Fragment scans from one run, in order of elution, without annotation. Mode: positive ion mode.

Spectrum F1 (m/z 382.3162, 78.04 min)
strong (>30%): 103.0753
medium (5-30%): 119.0704 175.1327 337.2586 338.3047 350.0659 351.0693 355.0710 364.0813 365.0842 365.3204
weak (<5%): 104.0788 197.0602 243.0640 374.2900

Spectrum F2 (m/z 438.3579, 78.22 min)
strong (>30%): 338.2343 357.2787 393.3091 394.1401 410.0772 412.0815 420.0982
medium (5-30%): 209.1639 210.1676 226.1909 227.1945 228.1983 271.0323 324.9131 336.2280 337.2320 339.2369 357.8800 367.0716 375.2143 375.2509 375.2893 377.1131 393.1914 393.2887 411.0776 411.0975 419.3279 420.3315 421.1022 422.1709
weak (<5%): 198.7903 210.8848 393.1080 410.8700 418.3243

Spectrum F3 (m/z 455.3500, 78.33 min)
strong (>30%): 436.3386 455.3517
medium (5-30%): 209.1660 210.1693 226.1926 227.1961 336.2301 337.2334 418.3281 437.3414
weak (<5%): 210.1500 211.1532

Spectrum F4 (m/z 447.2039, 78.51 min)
strong (>30%): 353.1874 391.1431
medium (5-30%): 297.1248 335.0806 428.3002 429.3038 447.2057
weak (<5%): 165.0310 241.0623

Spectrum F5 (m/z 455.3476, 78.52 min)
strong (>30%): 436.3364 455.3495
medium (5-30%): 209.1650 210.1682 226.1915 227.1950 336.2284 337.2317 418.3259 437.3394
weak (<5%): 210.1490 211.1522

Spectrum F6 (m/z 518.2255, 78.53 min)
strong (>30%): 439.1158 473.0965
medium (5-30%): 177.0676 233.0937 387.1798 440.1190 455.2993 473.2193 473.2957 499.1288
weak (<5%): 219.0789 241.0389 269.0708 311.0818 440.1001 500.1219 500.4131

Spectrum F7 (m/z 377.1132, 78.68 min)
strong (>30%): 349.0817 377.1130
medium (5-30%): 321.0505 331.0712

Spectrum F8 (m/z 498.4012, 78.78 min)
strong (>30%): 454.1701 454.3459 480.9859 481.1040
medium (5-30%): 134.0849 159.0920 190.7888 192.0976 200.9810 294.8510 333.8002 418.0796 429.2799 481.3026 481.3399 481.9672 481.9935 482.1068 493.0952

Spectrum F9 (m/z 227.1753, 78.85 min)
strong (>30%): 210.1682
medium (5-30%): 164.1456 198.0662 216.0766
weak (<5%): 101.1152

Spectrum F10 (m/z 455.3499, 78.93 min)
strong (>30%): 436.3362 455.3494
medium (5-30%): 209.1649 210.1682 226.1914 227.1949 336.2283 337.2316 418.3258
weak (<5%): 210.1489 211.1521 437.3392

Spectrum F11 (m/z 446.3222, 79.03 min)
strong (>30%): 428.3006
medium (5-30%): 324.0008 353.1877 383.1885 383.2420 383.2791 391.1435 401.1752 404.9164 427.9319 429.0700
weak (<5%): 298.2740 311.2572 365.0268 401.1034 401.2855 410.2896 412.2782

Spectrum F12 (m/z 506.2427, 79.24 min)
strong (>30%): 461.1851
medium (5-30%): 413.0487 443.3891 461.2208 488.0945
weak (<5%): 306.0766 398.0661 412.0443

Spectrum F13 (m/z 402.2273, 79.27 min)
strong (>30%): 371.2442
medium (5-30%): 237.1122 238.1154 339.2179 358.1735 369.2385 370.2420 385.0815
weak (<5%): 338.2157 385.2600

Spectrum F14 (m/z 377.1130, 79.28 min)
strong (>30%): 349.0817 377.1131
medium (5-30%): 321.0504 331.0711

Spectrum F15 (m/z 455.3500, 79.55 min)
strong (>30%): 436.3364 455.3496
medium (5-30%): 209.1650 210.1683 226.1915 227.1949 336.2283 337.2318 418.3259
weak (<5%): 210.1489 211.1522 437.3394

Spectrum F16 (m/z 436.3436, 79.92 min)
strong (>30%): 226.1914 336.2281 337.2315 417.3224
medium (5-30%): 209.1649 210.1489 210.1681 227.1948 326.2801 418.3256
weak (<5%): 211.1522 228.1593 325.2960 335.2444

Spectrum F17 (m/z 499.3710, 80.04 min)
strong (>30%): 406.7661 476.8439
medium (5-30%): 163.8174 220.7416 255.3193 297.3148 365.6609 378.2706 454.3477 477.4315 480.9825 481.1083

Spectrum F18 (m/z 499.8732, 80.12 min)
strong (>30%): 406.7640 476.8422
medium (5-30%): 407.2650 454.1699 477.3444 480.9848 481.1006

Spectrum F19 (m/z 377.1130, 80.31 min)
strong (>30%): 349.0819 377.1133
medium (5-30%): 321.0507 331.0713

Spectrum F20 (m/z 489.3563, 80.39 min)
strong (>30%): 388.1840
medium (5-30%): 331.7266 364.3426 387.1800 389.2802 471.0819 471.2076
weak (<5%): 245.0973 267.0226 281.1578 329.2531 356.9457 372.1010 392.3860 398.0063 434.7731 453.1914 453.3313 472.2094 486.7382

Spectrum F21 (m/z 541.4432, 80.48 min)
strong (>30%): 201.1023 523.1136
medium (5-30%): 453.3424 455.3475 496.1227
weak (<5%): 137.1449 197.1462 250.8208 340.3335 485.7693 496.3941 524.1088

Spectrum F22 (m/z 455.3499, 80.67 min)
strong (>30%): 436.3362 455.3495
medium (5-30%): 209.1649 210.1682 226.1913 336.2282 337.2316 418.3257 437.3392
weak (<5%): 210.1488 211.1521 227.1949

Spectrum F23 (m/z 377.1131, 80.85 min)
strong (>30%): 349.0816 377.1131
medium (5-30%): 321.0504 331.0711

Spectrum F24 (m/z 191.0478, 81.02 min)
strong (>30%): 145.9899 175.0488
medium (5-30%): 116.9958 144.9822 145.0269 163.0376 164.0006
weak (<5%): 119.0115 129.9584

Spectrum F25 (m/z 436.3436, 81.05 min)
strong (>30%): 226.1913 336.2280 337.2314 417.3223
medium (5-30%): 209.1649 210.1488 210.1681 227.1948 326.2801 335.2441 418.3255
weak (<5%): 211.1521 228.1593

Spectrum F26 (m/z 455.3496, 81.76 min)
strong (>30%): 436.3362 455.3494
medium (5-30%): 209.1649 210.1682 226.1913 336.2281 337.2315 418.3258 437.3390
weak (<5%): 210.1488 211.1521 227.1948

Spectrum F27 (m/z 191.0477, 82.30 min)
strong (>30%): 145.9899 175.0489
medium (5-30%): 116.9871 116.9956 119.0113 129.9586 144.9821 145.0271 163.0377
weak (<5%): 119.0028 120.0235 136.0057 147.0429 164.0005

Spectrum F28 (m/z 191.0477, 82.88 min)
strong (>30%): 145.9899 175.0488
medium (5-30%): 119.0114 129.9586 144.9820 145.0270 163.0378 164.0002
weak (<5%): 116.9871 116.9957 119.0028

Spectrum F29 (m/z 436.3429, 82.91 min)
strong (>30%): 226.1913 336.2281 337.2315 418.3255
medium (5-30%): 209.1649 210.1489 210.1682 211.1521 227.1948 417.3223
weak (<5%): 228.1594 326.2799 335.2441

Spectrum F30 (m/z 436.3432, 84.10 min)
strong (>30%): 226.1914 336.2281 337.2316 418.3256
medium (5-30%): 209.1649 210.1489 210.1682 211.1521 227.1948 417.3224
weak (<5%): 228.1596 326.2800 335.2444

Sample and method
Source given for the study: environmental samples
Mass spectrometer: LTQ Orbitrap Velos Pro
Preparation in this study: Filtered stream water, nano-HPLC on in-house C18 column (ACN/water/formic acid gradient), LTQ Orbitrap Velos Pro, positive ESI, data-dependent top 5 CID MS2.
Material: stream water
Treatment: DBNPA biocide
Time: day 0
Health: hydraulic fracturing impacted
Setting: Alex Branch stream
Microcosm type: biotic
Dataset: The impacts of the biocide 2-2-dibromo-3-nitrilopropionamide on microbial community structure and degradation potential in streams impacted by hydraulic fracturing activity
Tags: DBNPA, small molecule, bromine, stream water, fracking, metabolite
